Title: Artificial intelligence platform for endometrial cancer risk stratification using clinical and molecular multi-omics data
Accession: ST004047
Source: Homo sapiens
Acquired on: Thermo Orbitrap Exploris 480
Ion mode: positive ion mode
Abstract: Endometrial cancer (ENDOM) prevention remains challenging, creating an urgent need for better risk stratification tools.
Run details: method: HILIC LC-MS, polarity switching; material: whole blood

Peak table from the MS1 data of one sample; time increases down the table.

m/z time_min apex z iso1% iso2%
254.112 5.41 1.2e6 - - -
218.093 5.41 1.2e6 - - -
843.869 5.41 1.0e6 1 21 -
227.064 5.41 7.1e5 - - -
859.843 5.41 6.9e5 - - -
323.100 5.41 6.6e5 - - -
255.096 5.41 5.5e5 - - -
648.336 5.41 5.3e5 - - -
332.111 5.42 5.8e6 1 14 5
146.081 5.42 4.8e6 1 7 -
199.069 5.42 1.7e6 - - -
258.134 5.42 1.5e6 - - -
111.055 5.42 1.2e6 - - -
230.139 5.42 1.2e6 - - -
244.112 5.42 1.1e6 - - -
200.122 5.42 1.1e6 - - -
228.134 5.42 8.6e5 - - -
286.129 5.42 7.8e5 - - -
391.102 5.42 7.7e5 - - -
128.107 5.42 7.5e5 - - -
272.147 5.42 7.5e5 - - -
318.191 5.42 5.4e5 - - -
180.102 5.42 5.2e5 - - -
157.061 5.43 4.0e6 - - -
196.095 5.43 2.3e6 - - -
227.043 5.43 2.2e6 - - -
243.095 5.43 1.3e6 - - -
174.113 5.43 1.1e6 - - -
616.177 5.43 1.0e6 - - -
191.103 5.43 1.0e6 - - -
253.109 5.43 8.6e5 - - -
164.092 5.43 8.6e5 - - -
230.152 5.43 8.1e5 - - -
186.113 5.43 7.3e5 - - -
227.114 5.43 6.2e5 - - -
359.124 5.43 5.2e5 - - -
123.055 5.43 5.1e5 - - -
255.146 5.44 2.3e6 - - -
180.027 5.44 1.9e6 - - -
277.097 5.44 1.7e6 - - -
